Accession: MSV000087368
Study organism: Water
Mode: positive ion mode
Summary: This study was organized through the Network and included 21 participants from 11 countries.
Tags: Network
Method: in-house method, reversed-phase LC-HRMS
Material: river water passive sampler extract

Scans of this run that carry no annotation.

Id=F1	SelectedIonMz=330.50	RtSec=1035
Ion m/z|norm. int.
69.069|106
71.087|106
74.039|106
75.026|10000
76.027|533
76.033|128
77.022|417
87.043|158
89.060|106
117.072|1761
118.072|197
139.112|106
185.118|106
242.223|541
286.220|1801
286.237|349
287.223|441
288.216|158
326.372|106
328.266|641

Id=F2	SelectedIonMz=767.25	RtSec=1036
Ion m/z|norm. int.
283.050|2271
285.052|2632
287.046|2196
336.060|4636
338.052|10000
340.049|7480
341.009|3269
342.042|3315
343.005|3354
345.001|2722
391.055|4211
393.044|4722
393.055|4111
395.046|2507
442.061|2168
444.056|5430
446.059|4788
448.051|2937
499.050|2637
499.063|3049
501.059|2191
653.183|4460
655.171|2637

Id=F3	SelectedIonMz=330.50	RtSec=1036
Ion m/z|norm. int.
71.084|148
74.041|123
75.025|10000
76.028|618
76.033|153
77.021|271
87.042|123
89.056|148
117.072|2252
118.073|320
139.113|123
185.116|173
242.223|519
243.236|123
286.220|2456
286.246|164
286.344|134
287.221|658
288.214|173
288.223|148
326.377|221
328.268|897

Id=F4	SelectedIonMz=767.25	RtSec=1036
Ion m/z|norm. int.
285.047|3442
336.052|4546
338.046|10000
340.046|7012
342.044|2307
345.006|2412
391.058|3804
393.046|4707
395.045|2319
442.058|2089
444.053|4807
446.059|5298
448.051|3479
497.048|2406
499.059|3247
501.056|2969
653.165|2700
653.194|3960
654.196|2438
655.178|2438
655.192|2319

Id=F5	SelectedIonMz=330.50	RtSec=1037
Ion m/z|norm. int.
69.069|116
71.083|116
74.042|141
75.026|10000
76.024|580
77.023|303
117.070|1615
118.072|187
139.105|141
185.116|141
242.232|569
243.230|164
286.196|222
286.218|2050
287.221|569
288.216|141
326.375|141
328.266|664

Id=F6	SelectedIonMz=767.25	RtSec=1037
Ion m/z|norm. int.
283.050|3101
285.045|3467
336.050|5479
338.051|10000
340.043|8384
341.007|2798
342.039|3367
343.007|3154
389.049|2490
391.052|4915
393.055|5293
395.037|2620
444.056|5850
446.041|4658
448.054|3184
497.054|2939
499.053|3188
501.049|2620

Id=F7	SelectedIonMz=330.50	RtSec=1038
Ion m/z|norm. int.
69.068|117
71.084|163
75.024|10000
76.026|604
77.023|289
88.058|139
117.071|1874
117.074|1680
118.072|181
118.075|219
118.081|134
242.223|216
242.229|335
286.220|1816
286.227|1281
287.216|350
287.223|419
287.228|404
287.237|124
288.216|139
328.242|107
328.250|156
328.260|364
328.265|388
328.270|462
328.283|219

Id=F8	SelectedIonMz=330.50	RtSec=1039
Ion m/z|norm. int.
69.068|118
75.024|10000
76.029|515
77.021|337
117.073|2062
118.035|118
118.075|254
139.111|118
185.114|137
185.119|156
242.223|500
243.238|118
286.184|123
286.217|2505
286.246|199
287.220|747
288.220|156
326.369|118
326.379|137
328.265|1024

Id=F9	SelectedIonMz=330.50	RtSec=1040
Ion m/z|norm. int.
74.042|101
75.024|10000
76.025|485
76.031|229
77.023|327
117.071|1997
118.076|224
119.067|115
185.112|115
242.232|410
243.234|115
286.205|529
286.222|1742
287.225|370
288.225|115
326.372|101
328.265|665

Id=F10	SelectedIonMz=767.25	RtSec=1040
Ion m/z|norm. int.
283.045|2678
285.044|2817
287.039|2360
336.054|6187
338.048|10000
340.048|8428
342.046|3936
343.002|3784
345.003|2695
389.054|2939
391.046|5913
391.063|5161
393.046|5269
395.053|3496
442.069|2935
444.059|6113
446.055|6841
448.056|3870
497.063|2744
499.065|4175
501.049|3167

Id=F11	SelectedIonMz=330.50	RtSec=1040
Ion m/z|norm. int.
69.069|105
74.040|105
75.025|10000
76.028|611
77.023|385
83.082|105
88.056|140
117.073|1508
118.072|279
121.098|105
139.111|174
185.121|140
242.225|601
242.234|601
243.225|140
243.236|174
286.191|508
286.217|2225
287.218|704
288.225|210
303.310|140
326.364|174
328.268|676

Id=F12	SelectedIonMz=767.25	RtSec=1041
Ion m/z|norm. int.
283.052|2676
285.047|3140
287.046|2493
336.054|5391
338.046|10000
340.046|6836
342.041|3357
343.007|2913
345.000|2874
389.060|2101
391.049|4587
393.060|3611
395.048|2413
442.054|2090
444.053|4788
446.049|5137
448.041|3765
497.057|2930
499.062|3704
501.055|2715

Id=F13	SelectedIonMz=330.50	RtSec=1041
Ion m/z|norm. int.
69.070|181
71.083|181
75.024|10000
76.027|558
77.021|422
89.061|120
117.071|2053
118.068|181
118.076|240
119.068|211
139.110|150
185.114|181
242.227|606
286.215|2668
287.218|622
288.225|302
326.374|270
328.268|898

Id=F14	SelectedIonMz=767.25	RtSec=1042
Ion m/z|norm. int.
283.050|2430
285.047|3494
287.043|2991
335.253|2637
335.263|2915
336.052|6079
338.048|10000
340.048|8682
342.038|3335
343.001|3518
344.997|2734
389.057|3286
391.051|4126
393.054|3806
442.060|2561
444.058|3525
446.055|6079
448.044|2751
448.059|2455
497.050|4060
497.063|3757
499.049|3032

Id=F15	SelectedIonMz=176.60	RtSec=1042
Ion m/z|norm. int.
60.043|812
65.038|891
65.040|1166
67.025|824
67.027|1727
67.031|828
67.055|746
69.040|848
69.042|1896
69.069|812
70.063|1605
70.067|1060
73.026|679
75.025|3494
77.036|899
77.039|1107
81.041|679
81.068|746
82.053|10000
82.059|1527
83.052|683
83.057|1099
87.043|608
88.072|812
89.061|679
91.053|3147
97.042|679
119.047|1389
119.051|1040
123.079|679
124.089|1986
128.105|879
132.102|812
132.105|812
149.021|3994
149.029|2264

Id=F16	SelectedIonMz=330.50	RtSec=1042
Ion m/z|norm. int.
71.085|127
75.025|10000
76.027|588
77.024|264
87.044|113
117.074|1714
118.075|243
185.115|142
242.227|301
286.217|1621
287.225|414
288.220|113
328.242|202
328.268|510

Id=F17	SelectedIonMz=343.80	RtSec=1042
Ion m/z|norm. int.
69.068|2795
69.072|1488
71.085|1285
75.024|10000
75.032|1594
81.067|1838
81.069|1647
83.082|1870
83.084|1678
83.088|2603
85.100|1285
93.068|1105
93.069|1105
97.099|1105
97.101|1105
97.103|1466
107.084|1466
109.100|1105
117.068|1669
117.071|1477
117.074|2231
121.103|1466
242.227|1105
286.205|2295
286.210|5527
286.217|6450
286.222|6514
286.234|1328
287.227|1466
287.232|1285
303.310|1466
321.308|1285
338.336|2412
338.341|2583
338.346|2412
339.341|1647

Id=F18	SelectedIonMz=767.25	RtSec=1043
Ion m/z|norm. int.
283.050|2686
285.044|2952
335.256|7432
336.052|6904
338.053|10000
340.048|9092
342.048|4226
343.004|2739
389.057|3096
391.051|5063
393.051|5811
395.042|3447
444.055|5845
446.055|6606
448.053|3813
497.056|4722
499.046|3967
501.058|3486

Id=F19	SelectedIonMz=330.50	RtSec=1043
Ion m/z|norm. int.
69.068|113
71.084|113
74.043|113
75.026|10000
76.027|714
77.023|507
88.061|159
117.073|1887
118.072|204
119.067|113
139.115|159
185.110|113
185.118|137
242.227|457
286.217|1909
287.223|460
288.221|137
328.263|798

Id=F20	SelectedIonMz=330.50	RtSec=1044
Ion m/z|norm. int.
67.053|112
71.086|112
74.040|112
75.026|10000
76.026|638
77.022|653
83.084|112
89.059|140
98.982|169
117.075|1989
118.030|198
118.078|310
121.103|140
185.116|169
241.184|112
242.230|478
286.220|2529
286.244|122
287.218|505
288.209|197
321.318|112
326.380|169
328.263|980

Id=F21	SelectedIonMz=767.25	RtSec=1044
Ion m/z|norm. int.
283.050|1915
285.045|3164
287.041|1931
335.264|7461
336.050|4407
336.262|2036
338.046|10000
340.043|6509
342.039|3379
342.999|2844
389.057|2786
391.058|4873
393.049|4597
395.042|1852
398.006|2188
444.053|4333
446.059|4438
448.042|2927
497.060|2345
499.056|2734
501.056|2230

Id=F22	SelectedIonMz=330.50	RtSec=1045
Ion m/z|norm. int.
69.066|154
74.040|154
75.026|10000
76.026|527
77.020|353
85.104|109
88.058|132
89.059|154
117.070|1787
118.075|220
139.113|109
185.114|176
242.230|513
243.232|176
286.222|2196
286.249|101
287.218|499
288.211|115
328.268|797

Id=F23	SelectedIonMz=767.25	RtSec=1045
Ion m/z|norm. int.
283.050|2146
285.045|3845
335.259|7793
336.055|5347
338.054|10000
340.048|7217
342.046|3884
343.002|2947
345.001|2722
391.052|5186
393.046|4480
395.042|2375
442.055|2178
444.053|4763
446.056|4900
448.048|3982
497.060|2289
499.053|2749
501.049|2190

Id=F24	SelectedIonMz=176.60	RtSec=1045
Ion m/z|norm. int.
65.034|408
65.038|693
65.040|654
67.027|1465
67.031|1053
69.044|777
69.047|575
69.068|359
69.070|320
70.061|320
70.063|721
75.024|1472
77.038|696
77.040|944
79.051|441
79.054|359
81.044|601
81.069|359
82.051|10000
83.049|331
83.057|790
83.060|413
85.040|401
91.050|1227
91.053|1560
97.038|775
97.041|529
105.066|359
119.049|686
123.082|359
124.087|1655
124.093|552
149.017|1043
149.023|1743
150.109|401
150.113|441

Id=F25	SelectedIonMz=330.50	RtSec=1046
Ion m/z|norm. int.
69.069|163
71.084|143
74.040|101
75.024|10000
76.023|443
76.027|570
76.030|359
77.019|186
77.023|312
77.027|165
83.084|101
87.042|101
109.100|101
117.075|1869
118.070|123
118.075|244
118.078|123
121.104|101
139.108|101
185.118|123
242.223|206
242.230|368
242.234|389
242.243|143
243.234|101
286.217|1605
286.225|1519
286.246|111
287.209|196
287.216|407
287.225|460
288.218|101
328.250|124
328.263|620
328.268|539
328.273|354

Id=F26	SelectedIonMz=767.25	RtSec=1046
Ion m/z|norm. int.
285.045|4775
335.259|8228
336.052|6250
338.051|10000
340.046|7104
341.006|2502
342.041|2554
343.007|3811
344.995|2729
391.052|4895
393.046|4165
393.054|4683
395.042|2354
444.059|5532
446.053|5596
448.048|3955
497.054|3169
499.059|3948
501.040|2450
501.052|2461
583.428|2917

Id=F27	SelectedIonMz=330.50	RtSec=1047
Ion m/z|norm. int.
71.085|134
75.024|10000
76.026|864
77.023|368
83.086|166
88.058|134
89.060|134
117.073|2372
118.069|134
118.076|368
119.070|134
133.089|134
185.119|201
242.230|575
243.227|134
286.220|2849
286.248|182
287.225|695
288.213|166
328.260|918

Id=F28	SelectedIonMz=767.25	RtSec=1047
Ion m/z|norm. int.
283.050|3621
285.049|3862
335.256|6675
336.049|6460
338.046|10000
340.043|7520
342.046|3525
343.002|3506
344.998|2856
391.052|4973
393.049|4497
395.048|3193
444.053|5962
446.055|5957
448.051|3838
497.060|3516
499.059|3689
501.055|3975

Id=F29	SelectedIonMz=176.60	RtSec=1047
Ion m/z|norm. int.
65.037|461
65.039|371
67.030|1624
67.038|302
67.054|292
69.042|401
75.023|435
75.027|592
77.033|311
77.036|820
77.039|571
77.041|347
79.053|366
81.043|340
81.047|278
82.053|10000
83.049|283
83.055|803
83.058|806
85.039|306
91.053|1273
97.038|718
97.044|469
99.054|396
105.069|274
119.047|488
119.050|428
123.076|274
123.082|366
124.086|1114
124.089|952
124.093|446
132.098|306
149.021|1432
149.024|1335
149.029|798

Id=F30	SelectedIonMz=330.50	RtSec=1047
Ion m/z|norm. int.
69.073|131
73.029|131
75.026|10000
76.027|675
77.022|329
87.040|198
88.057|164
117.072|2001
118.030|137
118.072|230
185.112|164
242.234|591
243.234|131
286.193|135
286.222|2278
287.215|460
288.220|131
326.374|164
328.263|964

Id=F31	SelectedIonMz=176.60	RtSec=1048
Ion m/z|norm. int.
60.042|550
60.045|493
65.038|769
67.027|1367
67.033|623
69.043|1240
69.046|734
69.069|989
70.062|836
70.065|671
70.067|499
75.024|3044
77.038|1246
79.052|712
81.044|877
81.071|604
82.051|10000
83.054|897
85.037|550
88.074|604
91.048|521
91.054|2212
91.057|1274
97.037|550
97.038|550
119.047|1262
119.051|604
121.026|604
121.030|658
124.078|521
124.085|2426
124.090|1567
128.110|604
132.100|604
132.105|550
149.021|3203

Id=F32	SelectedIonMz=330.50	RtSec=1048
Ion m/z|norm. int.
75.024|10000
76.026|547
77.023|271
89.060|104
117.073|2052
118.073|239
119.071|117
185.115|117
242.231|347
286.198|117
286.219|1508
286.238|249
287.220|390
288.218|117
288.230|104
326.374|104
328.265|521

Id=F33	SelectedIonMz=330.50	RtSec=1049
Ion m/z|norm. int.
69.072|116
71.083|163
75.026|10000
76.026|651
77.019|258
87.044|116
88.057|116
117.075|1785
118.030|140
118.073|209
119.066|140
185.118|163
242.230|371
243.225|116
286.215|1642
287.218|548
288.223|163
326.370|140
328.243|141
328.255|637

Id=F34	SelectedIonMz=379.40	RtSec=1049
Ion m/z|norm. int.
69.071|1355
71.087|938
73.046|835
81.067|1149
83.083|1779
95.085|1567
97.099|835
109.101|835
121.098|835
135.111|1779
149.021|1567
149.131|1149
177.162|835
198.187|732
267.005|938
267.997|732
303.305|2681
303.323|750
321.308|2922
322.325|1047
338.308|859
338.339|10000
339.347|2812
355.076|732

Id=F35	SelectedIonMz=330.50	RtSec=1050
Ion m/z|norm. int.
71.084|105
74.042|122
75.026|10000
76.028|457
77.020|360
87.043|122
89.057|122
117.073|2070
118.073|214
119.073|105
139.110|105
185.122|140
242.228|422
243.225|157
286.222|2396
287.223|724
288.221|192
326.377|105
328.266|906

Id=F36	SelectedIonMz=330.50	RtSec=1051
Ion m/z|norm. int.
69.070|150
71.084|107
75.024|10000
76.025|579
77.023|262
85.098|129
88.058|129
117.073|1820
118.073|214
242.228|475
243.232|107
286.220|2190
286.239|353
287.223|496
288.216|150
328.271|598

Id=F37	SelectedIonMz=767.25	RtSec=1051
Ion m/z|norm. int.
133.088|2866
283.048|2245
285.045|2866
287.042|2393
328.266|2236
336.052|5166
338.054|10000
340.044|8384
342.049|3350
343.000|2566
344.998|3792
391.052|4810
393.052|4336
395.037|3472
444.053|4792
446.056|5620
448.039|4265
448.057|3203
497.061|2272
499.047|3669
499.063|3533
501.056|3315

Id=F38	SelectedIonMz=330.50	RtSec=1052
Ion m/z|norm. int.
69.067|103
71.085|125
75.024|10000
76.026|667
77.020|357
88.054|125
89.061|103
117.073|1609
118.073|228
139.108|125
185.110|103
242.232|592
243.230|125
286.215|2139
287.223|611
288.209|163
326.385|103
328.263|726

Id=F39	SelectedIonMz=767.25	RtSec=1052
Ion m/z|norm. int.
133.088|1870
283.048|3140
285.049|3965
287.046|2252
336.044|4412
336.052|4954
338.046|10000
340.051|6772
342.041|2412
343.004|2678
345.000|2556
391.052|3704
393.051|3855
395.045|2520
444.056|3992
446.037|2961
446.049|3906
448.051|3169
499.046|2021
501.062|2383

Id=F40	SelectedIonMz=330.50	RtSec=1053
Ion m/z|norm. int.
69.069|203
74.039|144
75.026|10000
76.026|481
77.023|347
88.055|144
117.072|1606
118.075|319
119.069|116
139.115|174
185.114|174
242.232|493
242.247|144
243.234|174
286.222|2026
286.251|126
287.223|609
288.216|174
326.387|116
328.268|526
